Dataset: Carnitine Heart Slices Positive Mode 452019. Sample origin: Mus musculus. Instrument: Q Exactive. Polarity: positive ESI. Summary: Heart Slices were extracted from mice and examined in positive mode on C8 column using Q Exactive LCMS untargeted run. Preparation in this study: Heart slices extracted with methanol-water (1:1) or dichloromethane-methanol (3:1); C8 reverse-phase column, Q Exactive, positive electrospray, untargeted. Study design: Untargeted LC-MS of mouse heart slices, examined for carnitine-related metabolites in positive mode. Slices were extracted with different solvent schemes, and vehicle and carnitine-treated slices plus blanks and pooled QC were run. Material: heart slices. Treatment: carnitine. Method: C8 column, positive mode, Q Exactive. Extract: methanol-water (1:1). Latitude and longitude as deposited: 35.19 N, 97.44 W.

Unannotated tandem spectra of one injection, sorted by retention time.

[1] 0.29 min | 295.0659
<pre>
259.9985:4%;
236.9921:4%;
231.0282:3%;
196.8776:7%;
180.9038:4%;
169.9856:54%;
169.0944:3%;
164.9299:9%;
160.0318:6%;
159.0275:100%;
142.9480:3%;
104.1072:12%
</pre>

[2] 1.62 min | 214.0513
<pre>
196.9436:93%;
195.9854:50%;
172.9525:66%;
154.9417:93%;
136.9309:60%;
112.1123:59%;
107.0859:49%;
95.0860:91%;
93.0703:55%;
90.0554:67%;
88.0761:77%;
81.0703:100%;
79.0547:51%;
72.0813:93%;
69.0705:62%;
67.0549:85%;
56.9654:48%;
55.0550:67%
</pre>

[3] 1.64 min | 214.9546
<pre>
214.9546:97%;
196.9443:92%;
192.9481:61%;
172.9529:70%;
154.9417:84%;
136.9311:70%;
112.1125:63%;
95.0858:100%;
93.0703:59%;
88.0760:74%;
84.9600:56%;
81.0705:79%;
79.0548:62%;
72.0814:95%;
69.0704:73%;
67.0548:73%;
56.9655:68%;
55.0549:56%
</pre>

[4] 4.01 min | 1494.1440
<pre>
1494.1443:8%;
760.5818:9%;
735.5710:4%;
734.5678:11%;
185.0767:4%;
184.0732:100%;
124.9998:22%
</pre>

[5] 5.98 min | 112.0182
<pre>
98.0075:6%;
97.0099:13%;
96.0094:5%;
89.0024:29%;
88.0047:75%;
87.0045:100%;
78.9995:13%;
77.9993:54%;
72.9378:17%
</pre>

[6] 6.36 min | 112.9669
<pre>
97.0097:4%;
90.9480:13%;
89.0024:14%;
88.0046:19%;
72.9377:100%;
70.9424:7%
</pre>

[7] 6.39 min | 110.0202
<pre>
96.0099:5%;
88.0045:14%;
87.0044:100%;
86.0067:5%;
77.9993:47%;
72.9378:3%
</pre>

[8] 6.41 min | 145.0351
<pre>
131.9618:4%;
124.0149:3%;
123.9644:34%;
122.0193:58%;
121.9663:100%;
120.0237:3%;
118.0654:4%;
105.9541:7%;
104.0090:9%;
103.9558:19%;
84.9602:15%;
78.9976:4%;
72.0813:4%;
64.9279:12%;
62.9297:39%;
60.9871:7%
</pre>

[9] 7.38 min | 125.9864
<pre>
124.0869:5%;
124.0589:14%;
124.0398:3%;
102.9706:5%;
84.9602:100%;
82.0657:4%;
81.0705:4%;
81.0533:3%;
57.0454:4%
</pre>
